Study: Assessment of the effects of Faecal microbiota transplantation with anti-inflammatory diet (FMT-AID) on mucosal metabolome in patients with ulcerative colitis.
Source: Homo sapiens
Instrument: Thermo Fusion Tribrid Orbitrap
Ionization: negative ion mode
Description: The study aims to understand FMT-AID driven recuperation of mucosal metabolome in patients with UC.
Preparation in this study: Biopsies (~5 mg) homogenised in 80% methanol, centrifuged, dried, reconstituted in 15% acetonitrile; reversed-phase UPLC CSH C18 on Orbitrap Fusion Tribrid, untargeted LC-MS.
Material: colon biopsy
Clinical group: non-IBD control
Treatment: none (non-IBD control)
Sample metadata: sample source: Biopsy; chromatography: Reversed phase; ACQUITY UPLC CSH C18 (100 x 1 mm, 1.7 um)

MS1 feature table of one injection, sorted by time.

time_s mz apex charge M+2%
402 174.956 1.2e6 - -
406 159.066 1.1e5 1 -
409 89.024 2.0e6 - -
409 129.976 1.1e5 - -
411 91.003 5.6e6 - -
411 259.130 2.1e5 1 -
415 434.131 1.3e5 1 -
416 91.003 5.5e6 - -
416 89.024 2.0e6 - -
416 116.928 1.1e6 - -
418 221.947 2.2e5 - -
420 112.985 1.3e6 - -
424 91.003 5.5e6 - -
427 91.003 5.5e6 - -
427 112.985 1.3e6 - -
427 165.019 2.3e5 1 -
429 91.004 5.5e6 - -
429 116.928 1.1e6 - -
431 112.985 1.3e6 - -
432 91.003 5.5e6 - -
436 131.071 2.2e5 1 -
441 744.390 2.1e5 1 9
443 91.004 5.4e6 - -
443 89.024 1.9e6 - -
447 91.003 5.5e6 - -
448 112.985 1.3e6 - -
448 186.114 1.0e5 1 -
450 180.973 1.5e5 - -
454 91.003 5.4e6 - -
454 329.124 3.7e5 1 -
455 165.056 1.3e5 1 -
457 89.024 1.8e6 - -
459 112.985 1.3e6 - -
459 116.928 1.1e6 - -
459 616.332 2.1e5 1 7
461 91.003 5.3e6 - -
463 130.944 6.6e5 - -
464 91.003 5.5e6 - -
464 183.066 2.2e5 - -
464 179.035 1.2e5 - -
466 100.933 7.6e5 - -
468 173.082 2.7e5 1 -
470 116.928 1.1e6 - -
470 202.108 3.2e5 1 -
475 89.024 1.7e6 - -
477 130.944 8.5e5 - -
479 236.093 1.5e5 1 -
480 171.066 3.7e5 1 -
482 89.024 1.6e6 - -
484 112.986 1.2e6 - -
484 115.921 7.8e5 - -
484 129.056 2.1e5 1 -
489 91.003 5.4e6 - -
489 343.140 1.3e6 1 1
489 297.135 1.4e5 - -
489 333.111 1.4e5 1 28
491 89.024 1.6e6 - -
493 100.933 8.1e5 - -
498 91.003 5.1e6 - -
498 130.944 9.1e5 - -
498 193.051 4.2e5 1 -
500 91.003 5.3e6 - -
500 89.024 1.5e6 - -
500 589.304 2.8e5 1 -
503 187.098 1.0e6 1 -
503 137.024 2.0e5 1 -
503 209.080 9.3e4 - -
507 359.125 4.0e5 1 -
507 145.087 1.5e5 1 -
507 171.103 9.8e4 1 -
509 116.928 1.1e6 - -
511 89.024 1.4e6 - -
511 100.933 9.4e5 - -
512 91.004 5.2e6 - -
514 130.944 1.1e6 - -
514 115.921 9.6e5 - -
516 91.003 5.1e6 - -
516 112.985 1.4e6 - -
516 214.145 1.5e5 - -
519 310.931 1.4e5 - -
521 100.933 1.0e6 - -
521 232.059 1.6e5 2 -
521 192.929 1.1e5 - -
523 91.004 4.9e6 - -
523 242.944 2.8e5 - -
523 131.944 1.3e5 1 -
523 258.171 9.8e4 - -
525 454.221 2.1e5 1 -
527 91.003 5.1e6 - -
528 115.921 1.1e6 - -
528 132.923 2.2e5 - -
528 201.113 2.0e5 1 -
528 405.192 1.9e5 1 -
530 116.928 1.1e6 - -
530 230.997 1.8e5 1 5
530 248.961 1.5e5 1 -
530 101.934 1.3e5 - -
532 115.921 1.1e6 - -
534 112.985 1.4e6 - -
534 248.980 9.7e4 - -
535 130.944 1.1e6 - -
535 294.986 1.1e5 - -
537 100.933 1.0e6 - -
537 228.161 2.4e5 - -
539 159.103 1.1e5 - -
541 231.932 9.6e4 - -
543 91.004 5.0e6 - -
543 272.187 1.1e5 - -
544 144.923 1.8e5 - -
544 483.235 1.1e5 1 -
546 91.003 5.1e6 - -
546 251.093 1.9e5 1 -
548 215.129 1.2e5 - -
548 221.082 1.2e5 1 -
551 429.213 1.3e5 1 -
555 242.176 1.9e6 1 -
555 313.120 4.4e5 1 -
555 310.164 2.2e5 - -
555 154.974 1.2e5 - -
557 91.003 5.3e6 - -
557 193.087 4.5e5 1 -
557 190.928 1.3e5 - -
559 251.093 3.1e5 1 -
559 390.250 2.6e5 1 -
559 207.103 2.6e5 1 -
559 253.145 1.3e5 1 -
560 112.985 1.1e6 - -
560 181.072 3.2e5 - -
560 157.012 1.3e5 - -
562 419.205 2.6e5 1 -
564 351.218 1.1e6 1 -
564 429.213 4.5e5 1 -
564 353.234 2.3e5 1 -
564 660.168 1.5e5 1 -
564 329.234 9.5e4 1 -
564 333.207 9.2e4 - -
566 513.246 2.5e5 1 -
567 367.213 1.2e6 1 -
567 464.277 1.7e5 1 -
567 227.048 1.4e5 1 33
569 420.251 1.5e7 1 3
569 374.245 1.9e6 1 2
569 410.222 2.9e5 1 30
569 430.208 1.3e5 - -
569 403.190 1.1e5 - -
571 130.944 1.4e6 - -
571 100.933 9.7e5 - -
571 115.920 9.6e5 - -
571 116.928 7.9e5 - -
571 506.196 5.6e5 1 -
571 459.202 3.0e5 - -
571 437.241 2.7e5 1 -
571 131.944 1.5e5 - -
571 231.160 1.3e5 - -
571 144.923 1.3e5 - -
571 207.139 1.2e5 - -
571 101.934 1.2e5 - -
575 91.004 3.4e6 1 -
575 309.171 2.0e6 1 5
575 91.005 9.1e5 1 -
575 239.129 4.8e5 1 -
575 100.933 3.4e5 - -
575 236.106 2.0e5 - -
575 293.164 1.5e5 - -
575 221.155 1.2e5 - -
576 293.176 5.4e6 1 1
576 174.956 5.4e5 - -
576 361.164 2.7e5 1 -
578 91.003 4.0e6 1 -
578 568.362 1.1e6 1 5
578 333.207 4.1e5 1 -
578 320.223 2.4e5 - -
578 462.299 1.4e5 1 -
580 112.985 9.9e5 - -
580 243.160 6.5e5 1 -
580 255.121 1.9e5 - -
582 187.134 2.9e6 1 -
582 395.244 2.6e6 1 -
582 450.299 3.0e5 1 -
582 431.221 3.0e5 1 -
582 345.228 2.7e5 1 -
582 441.249 2.2e5 - -
582 393.228 1.8e5 - -
582 449.174 1.3e5 - -
582 591.319 1.2e5 1 -
582 129.056 1.1e5 - -
583 115.921 1.1e6 - -
583 327.233 6.6e5 1 3
583 459.203 5.6e5 1 -
583 263.165 2.1e5 1 -
583 259.192 2.0e5 1 -
583 270.208 1.9e5 - -
583 231.160 1.8e5 - -
583 227.165 9.9e4 - -
585 194.082 2.7e5 1 -
587 435.250 1.4e7 1 4
587 471.227 7.0e5 1 28
587 351.218 4.6e5 1 -
587 291.160 2.2e5 1 -
587 507.272 1.6e5 1 -
